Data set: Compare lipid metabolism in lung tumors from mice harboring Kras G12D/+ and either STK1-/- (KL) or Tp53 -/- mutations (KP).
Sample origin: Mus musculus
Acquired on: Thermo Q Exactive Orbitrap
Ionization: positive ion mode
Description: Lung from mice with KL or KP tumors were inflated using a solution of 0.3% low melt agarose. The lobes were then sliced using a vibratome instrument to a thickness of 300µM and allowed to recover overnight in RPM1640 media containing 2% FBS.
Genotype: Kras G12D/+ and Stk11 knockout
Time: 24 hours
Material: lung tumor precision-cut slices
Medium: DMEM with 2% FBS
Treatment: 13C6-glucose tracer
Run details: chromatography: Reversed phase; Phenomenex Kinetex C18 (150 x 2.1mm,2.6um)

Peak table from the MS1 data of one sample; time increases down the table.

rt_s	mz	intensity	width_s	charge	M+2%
743	822.641	9.5e5	6	-	-
743	910.632	9.3e5	5	-	-
744	832.582	6.1e6	8	1	-
744	1536.132	2.5e6	13	-	-
744	1528.126	2.2e6	4	1	55
744	1538.143	1.4e6	13	1	-
744	777.619	1.2e6	6	-	-
744	802.626	1.2e6	6	-	-
744	828.659	1.1e6	5	-	-
744	1519.092	1.0e6	11	1	-
744	1522.116	8.4e5	6	-	-
744	1601.211	5.0e6	6	1	-
744	780.591	3.1e6	7	-	-
744	1559.176	3.1e6	5	1	51
744	823.644	2.2e6	5	1	82
744	732.695	1.3e6	8	-	-
744	1505.129	1.1e6	5	-	-
744	911.635	8.8e5	6	-	-
745	1560.096	2.8e6	5	1	64
745	807.607	1.2e6	11	1	-
745	751.594	6.2e6	10	1	15
745	792.619	5.3e6	9	1	18
745	627.535	5.1e6	6	1	-
745	819.630	1.3e6	5	-	-
745	829.663	1.0e6	6	-	-
745	805.664	9.6e5	7	-	-
746	721.582	5.5e6	3	-	-
746	1534.181	3.2e6	5	1	53
746	860.616	3.0e6	8	1	-
746	1552.168	2.2e6	6	1	-
746	781.594	1.7e6	8	-	-
746	803.657	1.7e6	6	-	-
746	723.591	1.4e6	2	-	-
746	1518.088	1.3e6	8	-	-
746	806.605	1.3e6	15	-	-
746	1493.078	8.7e5	6	1	-
746	1536.098	7.5e6	5	1	54
746	1478.153	6.2e6	8	-	-
746	1502.114	2.8e6	7	1	-
746	606.509	2.7e6	6	1	-
746	589.483	8.9e5	4	-	-
746	1595.247	8.2e5	5	-	-
747	730.614	5.5e6	5	1	59
747	1512.096	4.1e6	5	1	49
747	799.644	1.7e6	9	-	-
747	798.640	1.7e6	13	-	-
747	772.612	1.7e6	8	1	-
747	1466.151	1.5e6	7	1	-
747	800.647	1.5e6	6	-	-
747	629.542	1.0e6	4	-	-
747	726.600	4.9e6	5	1	104
747	724.594	3.8e6	5	1	-
747	1337.867	2.5e6	8	1	35
747	1462.121	2.4e6	5	1	-
747	801.651	2.3e6	7	1	-
747	768.689	2.0e6	13	-	-
747	742.619	1.7e6	8	-	-
747	774.573	1.6e6	5	-	-
747	1538.195	1.4e6	7	-	-
747	609.519	1.4e6	3	-	-
747	749.570	1.4e6	6	-	-
747	756.592	8.9e5	7	1	-
748	1479.157	4.2e6	8	-	-
748	728.560	2.1e6	6	-	-
748	778.571	1.2e6	6	-	-
748	784.609	1.1e6	8	-	-
748	1517.212	8.6e5	3	-	-
748	1450.122	8.2e5	6	1	-
748	804.661	7.8e5	7	-	-
748	1452.137	7.0e6	8	1	-
748	740.557	4.5e6	9	1	-
748	603.535	2.2e6	6	1	-
748	886.632	2.0e6	6	1	-
748	844.585	1.6e6	6	1	-
749	1532.190	4.5e6	9	1	38
749	1488.133	4.3e6	7	1	37
749	767.686	4.0e6	11	-	-
749	748.567	3.7e6	5	-	-
749	790.536	3.6e6	9	1	-
749	743.622	1.5e6	4	-	-
749	714.543	1.1e6	7	-	-
749	781.557	8.4e5	10	-	-
749	547.472	7.3e6	6	1	12
749	585.519	4.5e6	6	1	-
749	550.482	3.7e6	5	1	-
749	659.535	2.4e6	6	1	-
749	729.563	1.5e6	4	-	-
749	1476.138	1.1e6	6	-	-
749	769.692	9.3e5	12	-	-
749	565.482	7.4e5	2	-	-
750	656.525	3.7e6	7	1	-
750	727.615	1.5e6	6	-	-
750	861.807	7.5e5	14	-	-
750	831.635	7.9e5	9	-	-
751	1480.166	5.2e6	12	1	-
751	1556.198	4.3e6	6	1	-
751	782.605	3.7e6	7	1	-
751	1554.188	3.4e6	6	1	-
751	537.535	2.0e6	7	-	-
751	771.636	1.5e6	8	1	-
751	737.646	1.3e6	7	-	-
751	1498.202	1.1e6	4	-	-
751	766.681	7.0e5	5	-	-
751	847.757	4.7e6	29	-	-
751	731.628	3.1e6	5	-	-
751	1494.187	8.8e5	5	-	-
751	1565.224	8.8e5	5	1	-
751	861.668	7.2e5	4	-	-
752	742.573	6.8e6	7	1	-
752	850.768	6.1e6	26	1	11
752	732.631	4.2e6	7	1	83
752	728.618	3.8e6	5	1	102
752	829.678	3.6e6	6	1	-
752	726.612	3.2e6	5	-	-
752	764.676	2.0e6	13	-	-
752	1529.131	9.0e5	5	-	-
752	859.601	7.2e5	7	-	-
752	797.579	7.2e6	6	1	19
752	746.596	5.1e6	2	-	-
752	678.544	2.6e6	6	1	-
752	1499.214	2.2e6	5	1	-
752	757.555	1.5e6	11	-	-
752	1497.200	1.3e6	4	-	-
752	551.503	1.3e6	21	-	-
752	758.604	1.2e6	8	-	-
752	1462.160	9.8e5	4	1	-
752	653.551	9.1e5	5	-	-
753	891.820	9.9e5	13	-	-
753	1458.166	9.2e5	6	-	-
753	803.578	8.4e5	7	-	-
754	777.610	5.7e6	6	1	-
754	684.203	5.6e6	5	1	32
754	635.535	3.1e6	6	1	-
754	764.559	3.1e6	7	1	-
754	778.576	2.9e6	4	1	-
754	970.719	2.8e6	6	1	-
754	808.775	1.9e6	18	-	-
754	858.599	1.4e6	7	-	-
754	822.627	1.4e6	7	-	-
754	1469.134	1.1e6	10	-	-
754	840.574	1.1e6	39	-	-
754	816.551	1.1e6	5	-	-
754	597.488	1.1e6	11	-	-
754	1503.157	9.7e5	5	-	-
754	538.539	8.3e5	6	-	-
754	828.642	7.1e5	5	-	-
754	704.579	7.0e5	10	-	-
754	1464.174	3.3e6	7	1	68
754	552.635	1.9e6	12	-	-
754	1514.194	1.7e6	6	1	45
754	1483.180	1.5e6	9	1	-
754	1422.126	1.5e6	4	1	-
754	778.626	1.4e6	6	-	-
754	1580.202	1.4e6	6	1	-
754	1497.109	1.2e6	4	-	-
754	1495.191	1.2e6	6	-	-
754	1471.136	1.1e6	7	-	-
754	1539.204	8.6e5	7	-	-
754	741.593	7.3e5	9	-	-
754	1496.104	7.0e5	6	-	-
754	1512.176	6.8e5	7	-	-
755	790.559	2.6e6	52	-	-
755	561.524	1.8e6	5	-	-
755	1472.143	1.6e6	5	-	-
755	1470.090	1.3e6	5	1	39
755	1436.105	1.1e6	5	1	-
755	821.588	8.4e5	6	-	-
755	716.595	7.8e5	6	-	-
755	618.508	7.7e5	10	-	-
755	875.636	7.6e5	3	-	-
755	890.817	1.6e6	13	-	-
755	661.613	1.2e6	6	-	-
755	1404.080	1.1e6	5	1	-
755	616.502	7.0e5	13	-	-
756	797.652	6.6e6	6	1	14
756	1454.096	3.5e6	4	1	61
756	1470.132	1.1e6	13	-	-
756	1520.106	1.0e6	8	1	-
756	1490.190	9.2e5	6	1	-
756	874.632	8.5e5	7	-	-
756	687.629	8.1e5	5	-	-
756	594.508	7.2e5	13	-	-
756	530.324	7.0e5	4	-	-
756	1504.112	2.9e6	4	1	77
756	575.541	2.6e6	5	1	-
756	1467.192	1.7e6	5	-	-
756	1512.135	1.6e6	8	1	-
756	1546.119	1.2e6	8	-	-
756	1540.206	1.2e6	4	1	-
756	1473.145	1.1e6	5	-	-
756	935.824	9.3e5	26	-	-
757	540.503	3.8e6	5	1	-
757	863.635	3.7e6	15	-	-
757	1498.158	2.1e6	4	-	-
757	577.501	1.1e6	5	-	-
757	816.588	1.0e6	7	1	-
757	1562.153	8.0e5	5	1	-
757	1448.142	8.0e5	5	1	-
757	535.472	7.3e5	9	-	-
757	611.535	5.4e6	6	1	-
